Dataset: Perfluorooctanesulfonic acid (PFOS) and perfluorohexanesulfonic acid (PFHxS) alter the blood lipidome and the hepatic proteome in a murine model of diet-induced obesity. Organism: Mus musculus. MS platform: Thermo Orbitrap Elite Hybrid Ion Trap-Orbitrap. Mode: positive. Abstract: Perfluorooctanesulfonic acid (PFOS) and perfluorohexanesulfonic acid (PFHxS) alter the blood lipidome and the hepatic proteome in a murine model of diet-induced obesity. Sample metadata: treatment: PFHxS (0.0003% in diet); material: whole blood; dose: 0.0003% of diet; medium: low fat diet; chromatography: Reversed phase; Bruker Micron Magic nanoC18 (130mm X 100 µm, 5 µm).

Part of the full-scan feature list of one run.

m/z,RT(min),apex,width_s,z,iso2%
492.876,3.59,2.8e3,7,-,-
497.831,3.59,2.7e3,9,-,-
502.786,3.59,2.7e3,9,-,-
607.870,3.59,2.6e3,7,-,-
612.825,3.59,2.5e3,7,-,-
606.808,3.59,2.4e3,9,-,-
372.926,3.59,2.4e3,7,-,-
398.802,3.59,2.3e3,9,-,-
486.859,3.59,2.2e3,7,-,-
617.781,3.59,2.1e3,7,-,-
455.843,3.59,2.0e3,7,-,-
611.764,3.59,1.9e3,7,-,-
727.819,3.59,1.8e3,7,-,-
518.752,3.59,1.6e3,7,-,-
722.864,3.59,1.5e3,9,-,-
475.849,3.59,1.5e3,7,-,-
460.814,3.59,1.3e3,6,-,-
392.792,3.59,1.2e3,7,-,-
601.852,3.59,1.2e3,7,-,-
378.816,3.59,1.0e3,7,-,-
420.784,3.59,1.0e3,9,-,-
731.713,3.59,9.6e2,6,-,-
384.833,3.59,8.4e2,13,-,-
450.888,3.59,8.1e2,6,-,-
394.831,3.59,7.1e2,7,-,-
406.924,3.59,6.6e2,6,-,-
504.782,3.59,6.5e2,6,-,-
376.820,3.62,6.3e3,9,-,-
496.770,3.62,3.0e3,9,-,-
371.865,3.62,2.3e3,9,-,-
732.775,3.62,1.6e3,9,-,-
616.719,3.62,1.3e3,7,-,-
360.855,3.62,1.2e3,7,-,-
622.736,3.62,1.0e3,9,-,-
480.805,3.62,8.3e2,6,-,-
386.829,3.62,6.6e2,6,-,-
404.819,3.64,1.9e3,12,-,-
533.191,3.64,8.4e2,51,-,-
482.781,3.64,6.4e2,9,-,-
521.118,3.69,7.6e2,57,-,-
374.097,3.71,1.5e3,68,-,-
425.287,3.71,8.6e2,12,-,-
424.897,3.74,8.6e2,21,-,-
1149.326,3.76,8.4e2,31,-,-
957.807,3.79,8.1e2,23,-,-
580.124,3.81,7.2e2,17,-,-
962.763,3.84,8.5e2,56,-,-
977.629,3.84,7.9e2,16,-,-
506.086,3.90,1.9e3,85,-,-
369.122,4.03,7.1e2,63,-,-
374.102,4.03,6.5e2,28,-,-
834.220,4.07,1.6e3,32,-,-
1146.326,4.07,1.3e3,34,-,-
413.266,4.07,1.2e3,16,-,-
972.673,4.07,9.5e2,29,-,-
853.250,4.07,9.0e2,27,-,-
924.270,4.07,8.0e2,25,1,-
850.251,4.09,2.7e3,27,-,-
1072.307,4.09,1.9e3,32,1,88
1221.345,4.09,1.5e3,18,1,-
847.769,4.09,6.4e2,12,-,-
998.289,4.13,1.1e3,18,1,60
836.218,4.13,9.2e2,13,1,-
419.316,4.13,6.5e2,47,-,-
1147.326,4.15,1.8e3,24,1,-
371.316,4.15,1.6e3,37,1,-
967.718,4.15,1.1e3,40,-,-
413.266,4.36,1.2e3,12,-,-
977.628,4.41,8.2e2,19,-,-
998.550,4.51,6.3e2,16,-,-
430.888,4.53,4.2e3,20,-,-
776.580,4.61,6.9e3,12,-,-
964.252,4.61,2.9e3,14,1,32
963.251,4.61,2.5e3,17,-,-
855.207,4.61,1.1e3,29,-,-
850.251,4.63,6.1e3,17,1,58
1037.270,4.63,3.9e3,13,1,93
815.214,4.63,3.8e3,18,1,41
1072.307,4.63,3.6e3,17,1,101
834.220,4.63,3.0e3,17,1,52
1146.325,4.63,2.9e3,16,1,85
1186.307,4.63,2.6e3,17,1,63
1111.289,4.63,2.5e3,16,1,106
1185.308,4.63,1.9e3,14,-,-
889.233,4.63,1.4e3,17,1,53
924.270,4.63,1.4e3,21,-,-
925.270,4.63,1.3e3,25,-,-
616.140,4.63,7.9e2,118,-,-
998.288,4.68,1.8e3,17,1,109
1261.328,4.68,7.9e2,11,1,60
1220.345,4.72,2.7e3,18,1,99
470.099,4.72,9.3e2,101,-,-
776.233,4.74,8.3e2,11,-,-
982.584,4.79,7.3e2,52,-,-
644.718,4.82,2.3e3,37,-,-
776.580,4.82,2.1e3,12,1,-
769.608,4.82,1.5e3,7,-,-
742.685,4.82,1.3e3,30,-,-
786.649,4.82,1.1e3,19,-,-
660.683,4.82,9.8e2,24,-,-
766.663,4.82,8.0e2,19,-,-
808.631,4.82,6.5e2,12,-,-
577.680,4.82,6.4e2,17,-,-
977.629,4.86,9.5e2,12,-,-
792.575,4.86,8.6e2,9,-,-
790.559,4.90,1.1e3,16,-,-
518.751,4.90,7.4e2,34,-,-
878.600,4.90,6.5e2,31,-,-
764.667,4.94,1.5e3,58,-,-
682.665,4.94,7.7e2,80,-,-
524.768,4.97,2.0e3,84,-,-
540.733,4.97,1.2e3,70,-,-
1004.566,4.97,7.1e2,38,-,-
687.201,5.08,8.3e2,79,-,-
670.174,5.08,6.6e2,43,-,-
529.073,5.10,6.6e2,18,-,-
522.114,5.13,9.1e2,51,-,-
471.096,5.15,6.5e2,21,-,-
539.161,5.18,2.2e3,323,-,-
550.217,5.18,7.8e2,24,-,-
850.251,5.20,4.4e3,6,1,60
1037.270,5.20,2.5e3,6,1,-
1072.307,5.20,2.5e3,6,1,-
1111.289,5.20,2.0e3,7,-,-
1221.347,5.20,2.0e3,9,1,-
998.289,5.20,1.7e3,10,1,-
1147.327,5.20,1.5e3,10,1,-
1185.308,5.20,1.2e3,26,-,-
1220.346,5.20,1.1e3,25,-,-
884.617,5.32,6.5e2,60,-,-
614.179,5.37,8.0e2,24,-,-
802.614,5.40,6.6e2,46,-,-
689.159,5.43,7.4e2,65,-,-
393.297,5.49,2.3e3,51,-,-
666.699,5.52,1.3e3,77,-,-
404.819,5.52,1.1e3,90,-,-
688.682,5.52,1.0e3,53,-,-
726.629,5.52,9.7e2,51,-,-
846.578,5.54,6.7e2,32,-,-
562.716,5.58,1.1e3,69,-,-
817.213,5.58,7.1e2,31,-,-
596.132,5.61,8.1e2,66,-,-
371.315,5.67,1.2e3,27,-,-
568.732,5.67,1.1e3,65,-,-
780.632,5.67,7.8e2,31,-,-
394.301,5.67,7.1e2,21,-,-
704.647,5.73,1.1e3,55,-,-
824.596,5.73,6.3e2,24,-,-
710.664,5.75,8.0e2,37,-,-
548.727,5.75,6.3e2,16,-,-
732.645,5.75,6.3e2,37,-,-
432.885,5.78,5.3e3,7,-,-
428.891,5.78,3.4e3,7,-,-
452.870,5.78,1.6e3,14,-,-
454.867,5.78,1.3e3,15,-,-
546.750,5.78,1.2e3,95,-,-
624.236,5.84,6.8e2,78,-,-
874.577,5.86,6.4e2,12,-,-
430.888,5.89,5.9e3,7,-,-
432.885,5.89,4.8e3,7,-,-
434.883,5.89,2.1e3,9,-,-
584.698,5.89,1.3e3,95,-,-
475.003,5.96,6.7e2,12,-,-
373.104,6.08,1.1e3,73,-,-
465.143,6.12,1.0e3,69,-,-
425.287,6.12,8.9e2,22,-,-
426.801,6.12,8.2e2,13,-,-
758.222,6.21,1.8e3,15,1,32
684.203,6.24,6.3e3,18,-,-
652.146,6.24,7.4e2,24,-,-
743.194,6.24,6.8e2,27,-,-
350.987,6.35,6.3e2,44,-,-
590.714,6.43,1.5e3,31,-,-
669.675,6.43,6.8e2,39,-,-
426.801,6.55,9.3e2,15,-,-
430.888,6.65,1.3e4,7,-,-
432.885,6.65,9.6e3,7,1,44
428.891,6.65,5.9e3,7,-,-
452.870,6.65,3.8e3,7,-,-
454.867,6.65,3.2e3,7,-,-
450.873,6.65,1.7e3,5,-,-
436.879,6.65,1.5e3,8,-,-
392.288,6.65,6.4e2,23,-,-
371.316,6.68,8.4e2,36,-,-
418.033,6.68,6.4e2,40,-,-
369.122,6.74,6.9e2,17,-,-
448.783,6.83,1.0e3,91,-,-
395.080,7.02,6.9e2,92,-,-
375.095,7.02,6.5e2,53,-,-
793.797,7.24,6.3e2,25,-,-
689.158,7.26,6.4e2,48,-,-
430.888,7.34,7.6e3,10,-,-
432.885,7.34,6.4e3,10,-,-
428.891,7.34,3.8e3,10,-,-
452.870,7.34,2.3e3,7,-,-
708.820,7.40,6.9e2,55,-,-
566.828,7.40,6.8e2,62,-,-
430.888,7.52,1.3e4,9,1,76
428.891,7.52,5.5e3,11,1,-
434.882,7.52,4.0e3,9,-,-
452.870,7.52,3.8e3,7,-,-
454.867,7.52,2.5e3,7,-,-
450.873,7.52,1.7e3,17,-,-
456.864,7.52,1.1e3,13,-,-
436.880,7.52,9.4e2,13,-,-
624.236,7.62,7.0e2,53,-,-
450.873,7.79,9.1e2,15,-,-
432.885,7.84,4.6e3,12,-,-
454.867,7.84,1.3e3,15,-,-
452.870,7.84,1.2e3,11,-,-
652.146,7.90,8.5e2,20,1,-
550.217,7.90,6.9e2,16,-,-
708.820,8.03,7.2e2,45,-,-
436.879,8.17,7.1e2,15,-,-
430.888,8.19,6.2e3,7,-,-
432.885,8.19,5.3e3,7,-,-
428.891,8.19,3.6e3,7,-,-
434.882,8.19,2.4e3,7,-,-
452.870,8.19,2.0e3,6,-,-
454.867,8.19,1.7e3,6,-,-
391.284,8.24,1.3e3,216,-,-
572.784,8.24,6.3e2,30,-,-
418.033,8.27,7.0e2,26,-,-
651.866,8.51,7.1e2,22,-,-
651.806,8.66,8.0e2,10,-,-
578.801,8.68,6.9e2,12,-,-
369.122,8.81,6.9e2,89,-,-
760.219,8.85,7.4e2,7,-,-
758.222,9.04,1.6e3,29,-,-
793.798,9.06,6.5e2,35,-,-
507.084,9.09,1.4e3,110,-,-
432.885,9.20,4.8e3,18,-,-
428.891,9.20,3.2e3,20,-,-
434.882,9.20,2.3e3,17,-,-
454.867,9.20,1.4e3,18,-,-
607.210,9.20,8.0e2,58,-,-
601.088,9.22,8.1e2,60,1,-
815.214,9.22,7.2e2,83,-,-
838.839,9.26,9.0e2,38,-,-
527.069,9.28,1.3e3,148,-,-
450.873,9.34,1.4e3,9,-,-
431.892,9.34,6.5e2,27,-,-
395.080,9.39,1.0e3,30,-,-
362.025,9.39,6.8e2,34,-,-
373.098,9.42,8.0e3,342,-,-
580.124,9.42,7.0e2,47,-,-
689.158,9.44,8.6e2,57,1,-
555.173,9.44,6.5e2,18,-,-
685.203,9.47,3.0e3,51,1,-
615.140,9.47,1.9e3,63,-,-
742.196,9.47,1.1e3,32,1,-
759.223,9.47,8.4e2,78,-,-
760.220,9.47,7.4e2,20,-,-
375.095,9.52,7.9e2,31,-,-
441.298,9.54,1.2e3,45,-,-
469.099,9.57,4.0e3,136,-,-
357.073,9.57,1.2e3,39,-,-
425.287,9.57,9.9e2,33,-,-
544.118,9.57,6.9e2,14,-,-
540.159,9.59,9.2e2,30,-,-
624.236,9.59,6.3e2,55,-,-
447.123,9.61,2.1e3,41,-,-
358.066,9.61,1.6e3,78,-,-
394.083,9.61,8.3e2,60,-,-
505.087,9.64,5.3e3,445,-,-
358.071,9.67,6.9e2,11,-,-
393.083,9.70,3.6e3,152,-,-
449.121,9.70,7.2e2,63,-,-
430.888,9.72,1.2e4,6,-,-
432.885,9.72,8.4e3,6,-,-
428.891,9.72,5.2e3,6,-,-
541.121,9.72,4.9e3,154,1,29
452.870,9.72,4.4e3,6,-,-
434.882,9.72,4.0e3,6,-,-
454.867,9.72,3.9e3,6,-,-
450.873,9.72,2.2e3,7,-,-
456.864,9.72,1.7e3,9,-,-
373.105,9.72,1.0e3,49,-,-
741.195,9.74,1.5e3,67,-,-
431.092,9.74,1.1e3,63,-,-
357.049,9.74,1.1e3,59,-,-
350.987,9.74,7.7e2,30,-,-
394.301,9.74,6.6e2,21,-,-
418.033,9.74,6.4e2,26,-,-
669.173,9.77,1.4e3,80,1,-
470.099,9.77,8.7e2,50,-,-
687.201,9.77,8.7e2,27,-,-
533.191,9.77,8.0e2,73,-,-
652.146,9.77,7.5e2,77,-,-
469.081,9.77,6.5e2,11,-,-
657.822,9.84,1.2e3,64,-,-
391.284,9.86,1.2e3,7,-,-
371.316,9.94,1.1e3,6,-,-
838.778,9.94,1.1e3,43,1,-
431.892,9.94,8.7e2,17,-,-
1189.749,9.94,7.3e2,33,-,-
760.822,9.94,6.6e2,54,-,-
708.820,9.96,1.5e3,40,1,-
793.797,9.96,1.4e3,34,-,-
844.795,9.96,1.1e3,39,-,-
521.848,9.96,1.1e3,36,-,-
566.828,9.96,9.7e2,42,-,-
436.870,9.96,7.5e2,48,-,-
715.781,9.96,7.4e2,29,-,-
872.758,9.96,6.7e2,50,-,-
974.753,9.96,6.6e2,57,-,-
1014.751,9.96,6.3e2,29,-,-
452.881,9.99,1.9e3,53,1,-
572.845,9.99,1.3e3,39,-,-
702.803,9.99,1.1e3,23,1,-
1065.747,9.99,8.5e2,20,-,-
980.770,9.99,8.4e2,16,-,-
1144.769,9.99,6.9e2,16,-,-
754.805,9.99,6.3e2,33,-,-
600.869,10.01,7.5e2,39,-,-
799.754,10.01,6.9e2,53,1,-
896.798,10.01,6.5e2,30,-,-
730.827,10.01,6.3e2,40,-,-
929.773,10.07,1.0e3,32,-,-
787.780,10.10,1.1e3,30,-,-
714.777,10.10,7.2e2,24,-,-
1002.776,10.10,7.1e2,20,-,-
365.105,10.12,2.6e3,311,-,-
1116.745,10.16,7.3e2,18,-,-
923.756,10.18,8.1e2,37,-,-
766.779,10.18,6.4e2,21,-,-
651.806,10.21,9.4e2,62,-,-
758.222,10.21,7.9e2,34,-,-
742.800,10.23,8.0e2,45,-,-
1110.789,10.27,6.8e2,43,-,-
1104.772,10.37,6.4e2,50,-,-
794.802,10.44,6.7e2,21,-,-
434.882,10.57,1.1e3,11,-,-
369.122,10.57,7.2e2,17,-,-
1065.748,10.65,6.5e2,53,-,-
391.284,10.82,1.4e3,53,-,-
371.315,10.89,1.4e3,52,-,-
392.288,10.89,7.9e2,43,-,-
394.301,10.89,6.3e2,11,-,-
975.758,10.95,7.0e2,24,-,-
607.210,11.04,6.9e2,51,-,-
878.775,11.06,8.1e2,51,-,-
356.073,11.14,1.8e3,67,-,-
566.828,11.14,9.3e2,15,-,-
1110.788,11.19,7.3e2,42,-,-
703.808,11.19,6.9e2,32,-,-
470.099,11.22,6.8e2,54,-,-
352.055,11.25,8.6e2,34,-,-
418.995,11.25,7.2e2,55,-,-
730.827,11.25,6.6e2,51,-,-
394.083,11.28,9.2e2,49,-,-
452.870,11.31,9.8e2,10,-,-
1189.749,11.31,7.8e2,35,-,-
353.057,11.35,7.7e2,40,-,-
522.113,11.35,7.0e2,32,-,-
758.222,11.37,7.3e2,51,-,-
448.121,11.47,9.4e2,23,-,-
394.301,11.52,6.8e2,16,-,-
588.856,11.54,6.3e2,23,-,-
430.888,12.00,3.1e3,17,-,-
428.891,12.00,1.7e3,18,-,-
596.132,12.05,6.7e2,22,-,-
470.099,12.16,7.1e2,22,-,-
980.770,12.19,6.6e2,46,-,-
742.800,12.21,6.5e2,32,-,-
356.074,12.24,1.6e3,18,-,-
371.023,12.39,6.7e2,22,-,-
606.825,12.44,7.3e2,34,-,-
394.301,12.52,8.8e2,44,-,-
430.888,12.60,3.5e3,15,-,-
452.870,12.60,1.0e3,15,-,-
454.867,12.60,8.6e2,14,-,-
582.102,12.60,6.8e2,16,-,-
1008.794,12.63,7.2e2,81,-,-
527.069,12.65,6.6e2,63,-,-
357.073,12.75,8.8e2,90,-,-
652.145,12.77,7.0e2,15,-,-
601.087,12.80,6.9e2,35,-,-
600.868,12.80,6.5e2,15,-,-
550.217,12.80,6.3e2,35,-,-
393.298,12.82,2.9e3,88,-,-
414.269,12.82,1.5e3,45,-,-
754.806,12.91,6.5e2,10,-,-
1059.791,12.96,1.0e3,186,-,-
845.800,12.98,6.5e2,113,-,-
866.802,13.03,7.6e2,12,-,-
981.775,13.09,7.7e2,20,-,-
1110.788,13.11,8.0e2,181,-,-
821.820,13.11,7.0e2,22,-,-
839.782,13.11,6.3e2,19,-,-
537.858,13.19,7.3e2,21,-,-
454.867,13.21,6.7e2,21,-,-
974.813,13.25,1.3e3,161,-,-
742.196,13.25,8.4e2,61,-,-
424.897,13.25,6.4e2,34,-,-
432.885,13.27,3.8e3,12,-,-
434.882,13.27,1.4e3,12,-,-
452.870,13.27,1.0e3,15,-,-
1104.771,13.41,7.6e2,212,-,-
522.113,13.43,6.8e2,73,-,-
